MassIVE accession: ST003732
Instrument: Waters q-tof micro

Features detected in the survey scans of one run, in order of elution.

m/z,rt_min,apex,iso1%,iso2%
1066.971,9.13,1.7e3,-,-
1007.900,9.13,1.4e3,71,-
1002.939,9.16,2.1e3,-,-
1093.989,9.16,1.5e3,69,-
997.864,9.16,1.4e3,60,-
976.927,9.17,3.1e3,-,-
920.899,9.17,1.6e3,64,-
977.926,9.18,3.3e3,-,-
1168.971,9.18,1.7e3,-,-
978.935,9.18,3.4e3,39,-
1152.999,9.18,1.9e3,-,-
181.036,9.18,1.4e3,-,-
1149.048,9.19,2.2e3,-,-
1125.972,9.19,2.7e3,96,38
1174.059,9.19,2.4e3,-,-
979.939,9.19,1.8e3,-,-
894.881,9.19,1.5e3,62,29
1121.024,9.20,1.0e4,81,-
1068.990,9.20,7.9e3,-,-
1125.982,9.20,3.7e3,70,34
1070.995,9.20,3.0e3,-,-
1063.903,9.20,2.9e3,-,-
1048.936,9.20,2.9e3,41,-
1141.954,9.20,2.8e3,69,-
1149.063,9.20,2.4e3,-,-
1073.948,9.21,2.9e3,90,48
1115.933,9.21,2.6e3,68,43
1173.055,9.21,2.4e3,-,-
1167.967,9.21,1.9e3,-,-
1089.918,9.21,1.9e3,92,47
1116.930,9.21,1.8e3,63,-
1095.007,9.21,8.9e3,80,36
1147.038,9.21,6.4e3,81,-
1069.994,9.21,5.9e3,-,-
1123.028,9.21,3.4e3,-,-
1099.961,9.21,2.8e3,89,-
1064.901,9.21,1.8e3,-,-
1037.888,9.21,5.0e3,70,23
1047.931,9.21,3.8e3,-,-
1058.987,9.21,1.8e3,-,-
1045.988,9.21,1.4e3,-,-
1151.995,9.22,2.4e3,-,-
1145.024,9.22,1.8e3,-,-
1021.915,9.22,6.5e3,79,35
1074.935,9.22,2.5e3,-,-
905.753,9.23,7.7e3,-,-
867.793,9.23,1.9e3,-,-
1100.958,9.23,1.7e3,65,-
1146.024,9.23,1.7e3,-,-
889.778,9.23,8.6e3,-,-
858.807,9.23,7.0e3,65,-
780.758,9.23,2.6e3,37,-
891.784,9.23,2.2e3,-,-
936.856,9.23,2.1e3,-,-
1057.988,9.23,2.0e3,-,-
868.798,9.23,1.8e3,29,-
893.815,9.23,1.5e3,-,-
937.856,9.23,2.1e3,76,-
887.824,9.23,1.8e3,-,-
906.753,9.24,5.1e3,56,-
1119.003,9.24,1.9e3,61,-
863.757,9.24,1.3e3,80,-
890.780,9.24,5.7e3,-,-
863.769,9.24,1.8e3,-,-
915.795,9.24,6.3e3,67,31
781.769,9.24,1.4e3,-,-
931.769,9.25,6.5e3,66,26
1031.975,9.25,2.6e3,87,-
995.899,9.25,8.5e3,66,25
1011.874,9.26,5.9e3,66,37
993.962,9.26,1.8e3,-,-
1005.951,9.27,1.7e3,60,-
969.882,9.28,4.7e3,65,21
1056.990,9.28,2.1e3,-,-
985.858,9.28,4.1e3,64,30
1068.983,9.28,1.5e3,-,-
1005.960,9.29,1.7e3,-,-
1082.998,9.29,1.4e3,107,-
301.141,9.29,1.8e3,-,-
1030.975,9.30,2.6e3,-,-
186.223,9.31,1.5e3,-,-
722.519,9.31,1.9e3,-,-
948.934,9.33,2.3e3,-,-
1004.955,9.33,2.0e3,-,-
1095.022,9.33,1.6e3,-,-
722.511,9.33,2.2e3,-,-
288.923,9.34,1.4e3,-,-
1169.965,9.34,1.4e3,-,-
1154.010,9.35,1.8e3,86,-
326.379,9.35,1.4e3,-,-
1149.053,9.35,4.7e3,83,-
1093.933,9.35,1.3e3,-,-
1169.981,9.35,1.9e3,75,-
978.940,9.35,1.6e3,61,-
1113.025,9.35,1.4e3,-,-
1177.078,9.35,1.4e3,-,-
1101.976,9.36,4.0e3,-,-
1117.951,9.36,3.6e3,68,36
1175.069,9.36,2.2e3,-,-
1076.963,9.36,4.2e3,-,-
